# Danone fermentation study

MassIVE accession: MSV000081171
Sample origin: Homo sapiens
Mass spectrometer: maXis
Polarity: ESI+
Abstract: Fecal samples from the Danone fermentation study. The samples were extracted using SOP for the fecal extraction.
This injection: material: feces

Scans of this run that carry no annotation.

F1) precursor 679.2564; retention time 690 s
moz = [365.1397, 337.1070, 338.1087, 366.1472, 337.0628, 653.6768, 542.8571, 367.1374, 638.2081, 645.1729, 577.2990, 449.4745, 306.8299, 338.8834, 608.1970, 217.0257, 238.2156, 408.8196, 619.8612, 396.8359, 512.2084, 530.6519]
rel_int = [100, 49, 22, 16, 11, 10, 8, 8, 8, 8, 7, 7, 7, 7, 7, 6, 5, 5, 5, 5, 5, 5]

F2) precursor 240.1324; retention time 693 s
moz = [163.0769, 105.0330, 211.9478, 117.0927, 191.9071, 160.9407, 188.9255, 215.9367, 164.0821, 151.9853, 178.9509, 153.0748, 229.9109, 207.0593, 216.9420, 85.0656, 166.9973, 206.9279, 164.0647, 196.9311, 197.9025, 195.9165]
rel_int = [100, 48, 24, 16, 12, 10, 9, 9, 8, 8, 7, 7, 6, 6, 5, 5, 5, 5, 4, 4, 4, 4]

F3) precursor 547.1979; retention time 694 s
moz = [337.1048, 526.9974, 338.1054, 536.9980, 233.0882, 133.9708, 365.9908, 247.9438, 340.0448, 512.2591, 506.9752, 451.8824, 451.7569, 462.8668, 469.0563, 469.5592, 485.3445, 502.9388, 367.7998, 105.0408, 337.7429, 383.8251]
rel_int = [100, 31, 23, 13, 11, 10, 9, 8, 8, 8, 7, 7, 7, 7, 7, 6, 6, 6, 6, 6, 6, 6]

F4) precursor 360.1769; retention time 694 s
moz = [163.0753, 164.0801, 105.0344, 314.8779, 106.0353, 262.8879, 343.1519]
rel_int = [100, 19, 10, 6, 4, 3, 3]

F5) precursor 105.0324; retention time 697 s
moz = [105.0334, 95.0523, 103.0198]
rel_int = [100, 15, 6]

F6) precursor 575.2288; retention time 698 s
moz = [337.1048, 365.1339, 366.1419, 261.1086, 149.0604, 338.0950, 359.2433, 454.7844, 532.3220, 105.0270, 315.1213, 446.7282, 499.2293, 167.1062, 430.7641, 526.0937, 337.0452, 367.1451, 389.0675, 420.7841, 495.7471, 233.0752]
rel_int = [100, 56, 23, 22, 15, 10, 10, 10, 10, 9, 8, 8, 7, 7, 7, 7, 6, 6, 6, 6, 6, 6]

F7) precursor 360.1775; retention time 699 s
moz = [163.0751, 105.0332, 164.0784, 314.8700, 95.1157, 160.9817, 163.0045, 343.3885]
rel_int = [100, 18, 12, 8, 4, 3, 3, 3]

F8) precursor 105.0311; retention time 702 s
moz = [105.0330, 95.0496, 77.0388]
rel_int = [100, 17, 16]

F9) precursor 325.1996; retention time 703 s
moz = [325.2003, 260.8517, 288.8901, 274.3300, 267.9460, 300.0219, 210.0566, 285.2743, 179.0045, 299.1696, 307.9001, 295.8733, 234.9487, 268.9762, 275.9064, 301.8405, 177.1249, 258.9009, 313.1032, 120.0009]
rel_int = [100, 11, 11, 11, 9, 9, 8, 8, 7, 7, 7, 7, 7, 6, 6, 6, 6, 6, 6, 5]

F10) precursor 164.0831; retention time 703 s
moz = [105.0330, 139.9784, 124.0842, 160.0235, 106.0335, 125.9846, 116.9665, 79.0556, 146.9972]
rel_int = [100, 22, 20, 13, 12, 12, 7, 7, 7]

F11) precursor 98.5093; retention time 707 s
moz = [96.0116, 87.0028, 90.9649, 88.9506]
rel_int = [100, 78, 21, 18]

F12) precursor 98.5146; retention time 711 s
moz = [87.0041, 96.0088, 86.0038, 95.0105, 87.0263, 80.9745, 79.9820]
rel_int = [100, 57, 27, 27, 26, 25, 15]

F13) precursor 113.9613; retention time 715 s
moz = [113.9629, 90.9469, 100.9437, 108.9578, 100.0063]
rel_int = [100, 65, 35, 8, 4]

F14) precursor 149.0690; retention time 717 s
moz = [105.0330, 131.9166, 103.0381, 104.0071, 105.0982, 77.0401, 132.0037]
rel_int = [100, 6, 5, 5, 5, 5, 4]

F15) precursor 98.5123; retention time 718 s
moz = [96.0093, 87.0037, 74.9536]
rel_int = [100, 84, 26]

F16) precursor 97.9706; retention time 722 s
moz = [87.0044, 95.0122, 96.0111]
rel_int = [100, 80, 31]

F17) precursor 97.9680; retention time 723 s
moz = [96.0062, 87.0028, 86.0054]
rel_int = [100, 47, 46]

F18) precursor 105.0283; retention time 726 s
moz = [95.0513, 77.0347]
rel_int = [100, 79]

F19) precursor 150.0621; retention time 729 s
moz = [105.0342, 150.0627, 131.9328, 106.0327, 107.0892, 85.9649, 95.0498, 105.9627, 125.0126, 102.9637, 144.9857]
rel_int = [100, 61, 10, 7, 6, 6, 6, 5, 5, 5, 4]

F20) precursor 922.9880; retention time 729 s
moz = [789.9911, 677.9762, 565.9650, 321.9253, 247.9343, 453.9491, 229.9223, 790.9931, 250.9129, 341.9396, 545.9557, 543.9647, 319.9332, 808.0019, 678.9648, 433.9446, 431.9460, 657.9661, 256.9664, 675.9786, 245.9347, 342.9242]
rel_int = [100, 61, 30, 24, 20, 19, 18, 17, 15, 12, 12, 11, 11, 10, 9, 9, 9, 9, 8, 8, 8, 8]

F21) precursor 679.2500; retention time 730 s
moz = [365.1364, 337.1019, 366.1370, 338.1009, 597.0135, 339.1136, 606.2606, 367.1316, 506.8345, 474.9305, 625.6771, 473.0524, 597.8321, 165.0906, 545.3887, 570.4889, 660.6218, 555.1391, 623.0137, 361.1453, 530.3505, 105.0347]
rel_int = [100, 50, 24, 16, 6, 5, 5, 5, 5, 4, 4, 4, 4, 4, 4, 4, 4, 4, 3, 3, 3, 3]

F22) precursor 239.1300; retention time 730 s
moz = [163.0746, 105.0324, 188.9257, 117.0915, 81.0365, 211.9396, 170.9142, 163.0976, 136.9285, 171.9718, 196.1445, 234.9853, 220.1009, 164.0799, 234.0902, 116.9671, 175.9249, 180.9390, 194.0190, 234.0084, 198.9439, 177.0613]
rel_int = [100, 51, 32, 22, 17, 16, 14, 13, 10, 10, 10, 10, 9, 9, 8, 7, 7, 7, 7, 7, 6, 6]

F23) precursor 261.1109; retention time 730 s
moz = [261.1091, 128.9658, 186.9109, 192.9455, 207.1400, 154.9419, 115.0763, 136.9292, 239.0176, 202.9505]
rel_int = [100, 5, 5, 4, 4, 4, 4, 4, 4, 3]

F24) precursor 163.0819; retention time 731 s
moz = [105.0334, 106.0346, 121.0645, 116.9633, 133.9516, 139.9808]
rel_int = [100, 13, 5, 5, 4, 4]

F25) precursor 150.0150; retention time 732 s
moz = [105.0328, 150.0141, 132.0037, 140.9428, 88.0124, 131.9537, 144.9827, 88.9480, 119.0029]
rel_int = [100, 18, 11, 9, 6, 5, 5, 4, 4]

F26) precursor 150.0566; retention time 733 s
moz = [105.0323, 106.0349, 122.0176, 146.0297, 99.0032, 122.9572]
rel_int = [100, 15, 13, 7, 6, 5]

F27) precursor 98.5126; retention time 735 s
moz = [87.0038, 96.0093, 86.0086, 90.9468, 96.9927, 80.9665, 77.9975, 97.0103]
rel_int = [100, 84, 20, 16, 10, 8, 8, 8]

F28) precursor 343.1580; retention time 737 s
moz = [163.0755, 105.0326, 164.0780, 341.2720, 148.9875, 283.0197]
rel_int = [100, 42, 20, 5, 3, 3]

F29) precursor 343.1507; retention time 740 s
moz = [163.0751, 105.0342, 164.0777, 106.0374, 149.0575, 326.8828, 164.0325, 226.9288, 281.0466]
rel_int = [100, 36, 16, 7, 6, 4, 4, 3, 3]

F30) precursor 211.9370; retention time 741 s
moz = [149.0596, 105.0338, 150.0614, 106.0371]
rel_int = [100, 26, 17, 6]

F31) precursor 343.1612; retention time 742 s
moz = [163.0749, 105.0330, 164.0806, 149.0580, 163.0327]
rel_int = [100, 29, 15, 7, 3]

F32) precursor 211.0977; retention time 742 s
moz = [149.0593, 105.0337, 150.0628, 211.0957, 106.0370, 126.9911, 176.9827, 167.1050, 98.9921, 193.1620, 168.0663, 95.0536]
rel_int = [100, 50, 12, 7, 5, 5, 5, 5, 4, 4, 4, 4]

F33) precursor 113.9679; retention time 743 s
moz = [90.9479, 113.9643, 108.9576, 100.9441]
rel_int = [100, 82, 22, 11]

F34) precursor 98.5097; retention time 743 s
moz = [87.0038, 96.0096, 78.1067, 77.0008, 96.1353]
rel_int = [100, 79, 13, 10, 8]

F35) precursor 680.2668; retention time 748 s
moz = [365.1382, 337.1071, 366.1379, 338.1085, 366.0870, 581.0309, 405.0869, 375.0158, 554.8795, 613.4333, 145.0234, 283.0315, 520.8328, 572.8905, 102.9902, 546.8272, 179.0061, 367.1313, 426.8361, 437.7661, 525.1721, 590.3726]
rel_int = [100, 58, 15, 11, 6, 6, 4, 4, 4, 4, 4, 4, 4, 4, 4, 4, 3, 3, 3, 3, 3, 3]

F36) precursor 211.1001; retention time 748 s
moz = [149.0590, 105.0340, 150.0628, 106.0348, 124.0435, 186.9795, 190.0107, 84.9592, 168.9698, 170.9160, 123.0435, 116.9641, 127.0389]
rel_int = [100, 51, 12, 5, 4, 4, 4, 4, 4, 3, 3, 3, 3]

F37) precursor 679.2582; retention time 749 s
moz = [365.1345, 337.1034, 366.1337, 338.1129, 367.1478, 647.3832, 543.3645, 267.0632, 282.0828]
rel_int = [100, 41, 25, 7, 4, 4, 4, 4, 4]

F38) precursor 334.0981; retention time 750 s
moz = [149.0585, 150.0622, 334.0951]
rel_int = [100, 21, 6]

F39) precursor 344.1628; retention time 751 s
moz = [163.0741, 105.0333, 164.0768, 149.0591, 166.8983, 320.3959]
rel_int = [100, 35, 14, 5, 3, 3]

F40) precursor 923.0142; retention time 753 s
moz = [923.0123, 789.9904, 677.9786, 565.9642, 247.9331, 790.9935, 245.9372, 545.9557, 321.9301, 319.9375, 433.9458, 678.9796, 657.9773, 341.9330, 451.9544, 563.9612, 320.9198, 453.9488, 250.9129, 807.9968, 566.9562, 543.9608]
rel_int = [100, 57, 40, 22, 15, 10, 9, 9, 8, 7, 7, 7, 5, 5, 5, 5, 4, 4, 4, 4, 4, 3]

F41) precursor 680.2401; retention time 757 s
moz = [365.1347, 337.1043, 366.1461, 338.1070, 367.1453, 603.9024, 604.5217, 105.0379, 585.6719, 335.8242, 469.0729, 589.4047, 337.0409, 509.4695]
rel_int = [100, 48, 20, 13, 6, 5, 4, 4, 4, 4, 3, 3, 3, 3]

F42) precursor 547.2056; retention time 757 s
moz = [337.1053, 233.0794, 338.1097, 526.4999, 337.0512, 526.9840, 105.0326, 534.0496, 506.4956, 205.7858]
rel_int = [100, 25, 24, 6, 6, 5, 5, 4, 4, 3]

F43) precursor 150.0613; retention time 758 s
moz = [105.0337, 150.0641, 106.0353, 135.1051, 104.9922, 135.0368, 99.0036, 115.9798, 89.0334, 113.9622, 146.0307, 132.0094]
rel_int = [100, 55, 11, 6, 5, 5, 5, 4, 4, 4, 4, 3]

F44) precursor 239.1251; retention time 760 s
moz = [163.0753, 105.0320, 106.0359, 163.0469, 178.9406, 101.9399, 229.9451, 205.9236, 224.8361, 219.9355, 164.0540, 188.9313, 197.0086, 130.9682, 189.0004, 77.0383, 193.9115, 212.9802, 217.9743]
rel_int = [100, 38, 14, 9, 8, 7, 7, 6, 6, 6, 5, 5, 5, 5, 5, 4, 4, 4, 4]

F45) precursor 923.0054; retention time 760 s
moz = [923.0132, 789.9902, 677.9736, 247.9309, 565.9656, 319.9343, 790.9938, 341.9333, 453.9509, 250.9123, 299.9288, 678.9730, 321.9287, 229.9199, 657.9770, 545.9615, 248.9170, 543.9598, 454.9284, 227.9242, 245.9400, 675.9846]
rel_int = [100, 60, 35, 18, 15, 14, 11, 10, 9, 8, 8, 8, 8, 7, 7, 7, 6, 6, 5, 5, 4, 4]

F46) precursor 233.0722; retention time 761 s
moz = [105.0324, 226.9986, 178.9991, 217.1926, 116.9498, 185.9810, 216.1751, 216.0288, 154.9469, 163.0025, 208.9870, 193.9295, 113.9621, 207.9656, 214.9612, 215.0111]
rel_int = [100, 34, 25, 25, 25, 20, 19, 18, 17, 17, 16, 14, 13, 13, 12, 12]

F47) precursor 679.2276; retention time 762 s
moz = [365.1365, 337.1053, 366.1398, 338.1057, 622.8534, 367.1413, 337.2634, 364.9923, 163.0797, 538.7180, 453.8843, 338.0394]
rel_int = [100, 63, 22, 14, 4, 4, 4, 4, 4, 3, 3, 3]

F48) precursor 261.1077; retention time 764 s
moz = [261.1113, 194.9688, 155.9767, 190.8798, 224.9394, 122.1016, 121.1044, 233.0437]
rel_int = [100, 9, 9, 7, 7, 5, 5, 4]

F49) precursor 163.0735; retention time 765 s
moz = [163.0750, 105.0317, 109.1070, 139.9827, 117.9783, 117.0551]
rel_int = [100, 74, 12, 7, 6, 5]

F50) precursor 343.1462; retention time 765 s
moz = [163.0749, 105.0323, 164.0754, 234.0319, 234.9074, 238.9995, 298.0411, 315.9232, 197.0109, 234.9351, 276.9843]
rel_int = [100, 25, 14, 4, 4, 4, 4, 3, 3, 3, 3]

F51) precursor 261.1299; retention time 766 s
moz = [248.2634, 84.9626, 164.9874, 229.9083, 143.1088, 155.9828, 161.0078, 245.1313, 215.0352, 243.0309, 151.9720, 259.1109, 175.9930]
rel_int = [100, 81, 72, 72, 57, 57, 51, 51, 49, 45, 43, 43, 38]

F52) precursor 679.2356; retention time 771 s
moz = [365.1372, 337.1032, 338.1075, 366.1355, 365.0388]
rel_int = [100, 48, 17, 16, 3]

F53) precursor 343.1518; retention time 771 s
moz = [163.0753, 105.0327, 164.0800, 106.0371]
rel_int = [100, 14, 12, 4]

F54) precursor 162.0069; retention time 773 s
moz = [105.0330, 116.9698, 127.0771, 83.0119, 134.9707, 139.9841, 145.0883, 148.9784, 109.1027, 98.9684, 149.9468, 154.9483, 131.0013]
rel_int = [100, 22, 19, 16, 16, 15, 13, 12, 11, 10, 10, 9, 8]

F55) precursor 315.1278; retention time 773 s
moz = [149.0592, 105.0338, 150.0626]
rel_int = [100, 16, 14]

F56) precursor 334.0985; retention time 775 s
moz = [149.0593, 150.0632, 334.0962, 105.0343]
rel_int = [100, 22, 7, 5]

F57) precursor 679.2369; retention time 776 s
moz = [365.1366, 337.1035, 366.1377, 338.1050, 503.7539, 163.0748, 529.7338, 635.6491, 141.0185, 496.2302, 520.1554, 634.0197, 322.9557, 337.0087, 120.9633, 415.8812, 436.8199, 123.0408, 289.7374, 333.0265, 512.7900, 661.8210]
rel_int = [100, 43, 21, 12, 6, 5, 4, 4, 4, 4, 4, 4, 4, 4, 4, 4, 4, 3, 3, 3, 3, 3]

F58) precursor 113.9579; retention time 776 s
moz = [90.9467, 97.0253, 100.9440]
rel_int = [100, 13, 10]

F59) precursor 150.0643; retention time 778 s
moz = [105.0335, 150.0617, 132.0023, 95.0521, 106.0378, 126.9936, 88.0138, 106.0144, 110.0114, 138.0310, 88.9527, 122.0178, 104.9884]
rel_int = [100, 79, 22, 18, 12, 10, 9, 8, 8, 8, 7, 6, 5]

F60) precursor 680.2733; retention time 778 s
moz = [365.1370, 337.1083, 366.1403, 338.1057, 163.0749, 367.1405, 365.0679, 132.9988, 496.7919, 580.8984, 487.1214, 468.0481, 517.1785, 553.8649, 600.3303, 637.5452]
rel_int = [100, 38, 24, 18, 6, 5, 5, 4, 4, 4, 3, 3, 3, 3, 3, 3]

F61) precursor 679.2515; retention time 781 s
moz = [365.1375, 337.1064, 366.1399, 338.1103, 509.4052, 365.0711, 367.1419, 610.5366, 267.0506]
rel_int = [100, 51, 23, 15, 5, 5, 5, 4, 4]
